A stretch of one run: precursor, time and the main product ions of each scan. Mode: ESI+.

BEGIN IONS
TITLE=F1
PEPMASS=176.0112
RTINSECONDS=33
95.0109 999
104.0146 465
86.0052 236
116.0066 162
125.0122 146
146.0081 127
96.0032 95
76.9997 89
86.9970 78
109.0233 35
END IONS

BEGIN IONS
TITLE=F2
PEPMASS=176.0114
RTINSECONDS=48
95.0101 999
86.0055 508
104.0170 428
116.0070 321
125.0135 210
86.9964 155
146.0076 121
96.0049 119
77.9873 80
107.0037 70
END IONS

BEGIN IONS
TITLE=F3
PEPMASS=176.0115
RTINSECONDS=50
95.0114 999
104.0152 452
86.0052 422
116.0062 234
125.0119 181
86.9972 163
77.0038 139
77.9906 129
96.0037 121
109.9892 112
END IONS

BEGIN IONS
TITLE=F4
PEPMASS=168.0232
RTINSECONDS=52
102.0009 999
108.0172 819
101.0072 598
100.0022 474
110.0112 425
117.0235 400
109.0120 373
79.0074 290
129.0161 269
111.0076 266
END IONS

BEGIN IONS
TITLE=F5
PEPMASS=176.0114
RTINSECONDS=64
95.0095 999
104.0154 665
86.0057 461
116.0043 415
76.9992 197
125.0131 188
86.9937 154
97.0026 119
146.0060 113
107.0013 66
END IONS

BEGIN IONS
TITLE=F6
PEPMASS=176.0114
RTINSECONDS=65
95.0092 999
86.0056 656
104.0144 587
146.0072 280
86.9948 200
95.9986 154
85.9829 102
116.0058 102
107.0002 74
102.0236 68
END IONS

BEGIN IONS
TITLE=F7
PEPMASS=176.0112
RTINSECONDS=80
95.0105 999
116.0056 261
86.0041 235
146.0082 174
104.0157 113
97.9967 95
125.0167 44
95.9993 41
105.0154 39
95.1119 39
END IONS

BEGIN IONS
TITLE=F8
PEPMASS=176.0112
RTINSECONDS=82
95.0095 999
116.0055 458
104.0148 363
86.0047 222
125.0126 201
76.9991 105
96.0076 88
79.0232 65
94.9429 46
117.9944 45
END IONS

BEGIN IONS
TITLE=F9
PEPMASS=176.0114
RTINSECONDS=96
95.0098 999
104.0153 729
116.0053 516
86.0044 317
77.0016 173
107.0023 166
146.0076 97
125.0103 75
81.9986 75
155.0131 73
END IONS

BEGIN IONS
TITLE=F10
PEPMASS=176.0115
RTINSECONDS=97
95.0103 999
104.0157 850
116.0081 481
86.0029 360
86.9951 294
96.0115 175
125.0097 161
146.0092 142
77.0011 93
148.0290 65
END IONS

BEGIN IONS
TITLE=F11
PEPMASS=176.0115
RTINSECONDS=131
95.0090 999
86.0044 441
116.0044 292
104.0144 261
125.0092 103
85.9830 86
96.0068 84
118.0000 72
79.0187 54
146.0119 43
END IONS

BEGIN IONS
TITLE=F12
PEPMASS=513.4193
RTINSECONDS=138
203.1809 999
81.0714 461
135.1194 410
95.0857 263
107.0876 244
221.1900 239
133.1013 233
161.1327 228
147.1162 182
105.0702 175
END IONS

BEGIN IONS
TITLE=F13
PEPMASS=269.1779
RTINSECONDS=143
105.0690 999
119.0875 459
193.1252 296
133.1009 257
159.1140 254
107.0848 245
149.1005 226
121.0977 213
147.1204 200
167.0742 134
END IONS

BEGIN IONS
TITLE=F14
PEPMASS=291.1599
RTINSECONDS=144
213.1026 999
153.0201 896
183.8356 653
176.9935 457
170.0908 454
289.2153 418
155.0486 302
231.0959 285
197.0717 276
229.0084 246
END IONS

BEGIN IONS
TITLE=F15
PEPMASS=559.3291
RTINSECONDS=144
291.1555 999
499.0290 133
292.1545 103
403.0088 101
480.9908 89
150.0623 79
173.2025 76
252.0411 75
173.1205 70
375.0186 70
END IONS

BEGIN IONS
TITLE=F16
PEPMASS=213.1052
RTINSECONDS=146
170.0835 999
198.0774 558
95.0094 282
169.0760 237
144.0782 72
116.0070 48
155.0599 48
171.0879 30
199.0844 26
97.9625 26
END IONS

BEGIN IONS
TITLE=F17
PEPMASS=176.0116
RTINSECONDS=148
95.0093 999
104.0138 623
86.0034 219
125.0097 159
116.0076 110
109.9883 59
96.0007 55
79.0227 53
77.9896 51
146.0104 47
END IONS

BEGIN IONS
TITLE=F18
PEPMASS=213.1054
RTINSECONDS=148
170.0839 999
198.0781 406
169.0773 364
95.0100 193
104.0139 131
86.0049 90
144.0819 60
171.0871 58
77.0000 52
159.0350 43
END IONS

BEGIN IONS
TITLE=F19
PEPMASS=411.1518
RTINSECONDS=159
79.0220 999
273.1087 393
333.1345 236
315.1227 218
227.1067 210
297.1118 199
241.1287 182
199.1144 172
191.1193 170
287.1306 160
END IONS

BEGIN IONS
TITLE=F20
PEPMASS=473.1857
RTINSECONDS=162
243.0634 999
379.1128 164
455.1727 147
244.0685 133
201.0500 57
189.0152 56
200.0456 55
261.0782 52
169.0670 49
175.0755 46
END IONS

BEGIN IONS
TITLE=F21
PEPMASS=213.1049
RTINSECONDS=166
213.1028 999
170.0842 804
198.0796 462
169.0773 374
95.0096 350
104.0155 261
171.0872 90
86.0062 83
144.0727 50
116.0073 47
END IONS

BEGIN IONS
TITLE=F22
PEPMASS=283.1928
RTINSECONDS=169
147.1183 999
105.0727 819
133.1014 406
187.1484 320
119.0915 252
107.0878 251
191.1439 235
132.0923 201
207.1414 176
149.0992 159
END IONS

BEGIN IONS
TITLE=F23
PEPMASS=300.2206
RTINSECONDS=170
147.1186 999
105.0710 895
207.1395 470
119.0865 373
133.1016 245
131.0868 216
191.1465 205
173.1335 199
187.1474 189
165.0913 184
END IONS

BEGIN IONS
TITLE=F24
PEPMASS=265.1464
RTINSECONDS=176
177.0909 999
135.0825 298
186.1062 286
178.0936 157
162.0694 144
172.0921 125
132.0547 107
157.0659 103
159.0799 101
117.0707 93
END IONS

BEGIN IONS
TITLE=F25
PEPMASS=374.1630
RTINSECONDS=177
147.0456 999
103.0553 754
91.0558 486
137.0595 292
179.0717 191
148.0477 140
190.9635 111
98.9813 90
104.0668 72
145.1049 71
END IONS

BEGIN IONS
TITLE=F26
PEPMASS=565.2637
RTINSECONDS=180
189.0911 999
283.1328 634
161.0964 541
121.0296 526
265.1228 408
174.0686 404
250.1014 403
107.0495 360
171.0820 168
147.0804 145
END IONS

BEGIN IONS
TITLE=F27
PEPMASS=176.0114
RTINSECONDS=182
95.0096 999
116.0052 361
86.0038 314
104.0163 311
146.0076 218
96.0024 164
125.0127 122
107.0000 113
77.0015 77
137.0013 77
END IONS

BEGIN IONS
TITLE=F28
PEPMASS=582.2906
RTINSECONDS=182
189.0907 999
283.1348 783
107.0493 441
265.1201 304
174.0673 272
159.0800 233
190.0999 233
147.0783 217
250.0989 194
121.0357 173
END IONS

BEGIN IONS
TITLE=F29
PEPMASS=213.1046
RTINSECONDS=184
170.0839 999
213.1021 820
95.0111 806
198.0786 621
169.0745 331
86.0047 300
104.0145 197
199.0844 143
116.0069 141
94.8994 70
END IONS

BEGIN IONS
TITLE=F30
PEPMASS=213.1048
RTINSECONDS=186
213.1025 999
198.0780 962
95.0099 906
170.0836 842
169.0771 502
86.0053 322
104.0148 257
146.0058 167
116.9971 118
144.0757 91
END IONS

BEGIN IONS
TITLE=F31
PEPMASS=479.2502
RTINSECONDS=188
163.0401 999
401.2328 864
147.1186 169
203.1796 153
402.2320 144
164.0418 105
161.1329 90
365.2070 84
79.0236 83
121.1030 64
END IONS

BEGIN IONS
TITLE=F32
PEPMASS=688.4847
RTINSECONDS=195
88.0765 999
288.2542 677
227.1994 306
289.2634 242
106.0865 167
228.2030 116
83.0876 105
197.1271 85
163.0368 84
425.1995 80
END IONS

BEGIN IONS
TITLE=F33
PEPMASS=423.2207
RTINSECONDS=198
230.0535 999
163.0380 685
229.0514 337
231.0536 249
105.0694 236
107.0524 217
327.2016 126
188.0473 122
134.0693 117
149.9787 109
END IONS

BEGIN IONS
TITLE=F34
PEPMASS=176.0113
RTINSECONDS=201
95.0094 999
104.0149 578
116.0059 400
86.0046 260
125.0104 227
107.0036 130
146.0062 94
103.9857 62
86.9990 61
85.9865 54
END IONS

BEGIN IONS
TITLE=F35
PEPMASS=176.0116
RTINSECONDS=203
95.0095 999
104.0128 379
116.0040 327
86.0041 276
146.0051 158
107.0007 127
95.9971 77
76.9994 75
137.0014 59
120.9640 58
END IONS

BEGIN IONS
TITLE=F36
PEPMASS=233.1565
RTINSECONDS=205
173.1345 999
145.1012 993
143.0852 669
131.0896 484
129.0693 419
105.0734 371
130.0767 350
158.1110 246
119.0613 237
91.0542 229
END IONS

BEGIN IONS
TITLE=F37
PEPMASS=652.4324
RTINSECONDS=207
291.2680 999
473.3453 447
437.3262 371
455.3319 347
111.0447 330
309.2739 321
129.0538 294
419.3123 225
83.0513 206
292.2737 202
END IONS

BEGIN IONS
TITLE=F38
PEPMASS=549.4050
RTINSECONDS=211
319.2981 999
109.0289 849
495.3690 731
81.0351 499
513.3792 421
127.0397 372
301.2899 327
141.0545 305
95.0865 245
481.3530 240
END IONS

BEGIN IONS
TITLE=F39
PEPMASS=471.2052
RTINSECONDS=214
189.0186 999
325.0687 671
207.0267 251
326.0735 215
344.0834 157
321.1356 102
393.0627 99
168.9904 95
164.0443 93
189.0616 89
END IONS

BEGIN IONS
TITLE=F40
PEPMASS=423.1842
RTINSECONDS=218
230.0553 999
229.0501 726
231.0536 478
133.0682 388
134.0672 184
367.1104 167
286.1211 127
135.0806 125
148.0808 107
359.1469 104
END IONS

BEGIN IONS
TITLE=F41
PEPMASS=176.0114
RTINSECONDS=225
95.0110 999
104.0145 837
96.0059 264
77.0004 185
86.9941 178
86.0027 162
125.0056 119
146.0041 94
95.0868 91
116.0038 70
END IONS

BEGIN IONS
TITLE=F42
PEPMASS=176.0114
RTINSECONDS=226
95.0106 999
104.0152 785
116.0059 314
86.0063 299
146.0083 217
107.0005 186
74.9794 185
125.0083 166
95.0895 104
95.9975 93
END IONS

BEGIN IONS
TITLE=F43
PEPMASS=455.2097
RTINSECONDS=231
399.1462 999
249.0772 776
177.0186 501
195.0273 335
231.0690 280
135.0793 258
165.0194 186
137.0620 164
267.0943 147
151.0793 128
END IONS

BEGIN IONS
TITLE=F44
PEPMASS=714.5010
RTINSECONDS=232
349.2385 999
331.2272 862
259.1695 520
313.2163 295
350.2414 165
332.2325 131
277.1799 108
260.1722 84
189.0929 63
314.2199 59
END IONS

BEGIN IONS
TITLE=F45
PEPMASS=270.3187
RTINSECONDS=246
270.3159 999
167.0341 164
131.0532 36
103.0540 36
137.8290 27
END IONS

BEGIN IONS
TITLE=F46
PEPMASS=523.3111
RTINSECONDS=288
249.1489 999
523.3058 883
233.1175 227
275.1619 193
207.1422 136
149.0587 94
191.1071 92
123.1188 70
125.0640 70
137.0631 69
END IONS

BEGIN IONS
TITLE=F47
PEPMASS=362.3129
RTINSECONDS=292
284.2959 999
79.0221 317
285.2951 118
88.0742 37
102.0922 36
270.8855 30
153.9631 28
133.8879 27
280.8559 21
END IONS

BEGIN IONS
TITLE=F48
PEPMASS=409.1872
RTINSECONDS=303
172.1157 999
204.0884 609
116.0538 317
130.0705 141
114.0325 116
128.1452 108
173.1178 98
205.0851 67
72.0811 62
174.1143 56
END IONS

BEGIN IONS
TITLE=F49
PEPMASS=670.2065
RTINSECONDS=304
466.1152 999
465.1176 190
468.1152 163
464.1133 152
467.1179 144
205.0065 114
172.1168 92
116.0550 85
128.1442 65
219.0268 53
END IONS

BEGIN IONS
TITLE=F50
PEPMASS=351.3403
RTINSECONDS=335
351.3377 999
296.3330 127
99.0556 66
146.9276 47
85.1000 45
325.3356 33
230.0408 32
72.0474 28
100.0610 27
128.0906 23
END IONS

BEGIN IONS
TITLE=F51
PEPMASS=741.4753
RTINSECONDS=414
663.4583 999
495.2679 738
607.3960 654
551.3319 498
439.2053 444
383.1430 316
664.4586 263
496.2716 145
608.4048 135
327.0863 113
END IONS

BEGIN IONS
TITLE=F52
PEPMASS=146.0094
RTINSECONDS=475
134.9219 999
90.9481 578
130.9652 300
108.9586 251
88.9684 204
86.0079 202
116.9113 201
123.9910 182
88.9545 148
88.9136 143
END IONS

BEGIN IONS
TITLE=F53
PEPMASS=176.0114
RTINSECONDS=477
95.0090 999
104.0139 413
86.0050 306
116.0055 245
125.0109 188
86.9933 91
146.0073 79
77.0002 73
95.9977 53
118.9896 43
END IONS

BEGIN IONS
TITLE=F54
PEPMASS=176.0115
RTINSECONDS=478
95.0104 999
104.0159 469
116.0068 432
86.0052 297
86.9960 121
125.0130 113
95.9993 81
77.9906 73
76.9997 38
146.0092 36
END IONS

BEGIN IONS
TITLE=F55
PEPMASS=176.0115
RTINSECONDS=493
95.0096 999
104.0152 323
86.0048 261
116.0082 249
125.0122 127
86.9931 100
76.9995 89
95.9986 65
146.0112 54
97.0032 51
END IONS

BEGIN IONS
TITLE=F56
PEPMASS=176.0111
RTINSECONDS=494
95.0098 999
104.0156 393
125.0118 194
96.0015 182
116.0062 178
86.0042 170
86.9956 94
146.0096 76
107.0029 66
108.9984 58
END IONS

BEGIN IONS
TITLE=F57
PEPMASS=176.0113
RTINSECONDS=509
95.0094 999
104.0141 382
116.0065 192
86.0032 126
96.0063 90
146.0073 86
77.0013 66
125.0140 54
160.0173 42
79.0161 41
END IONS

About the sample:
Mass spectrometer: Maxis II HD Bruker q-TOF
Run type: standard
Data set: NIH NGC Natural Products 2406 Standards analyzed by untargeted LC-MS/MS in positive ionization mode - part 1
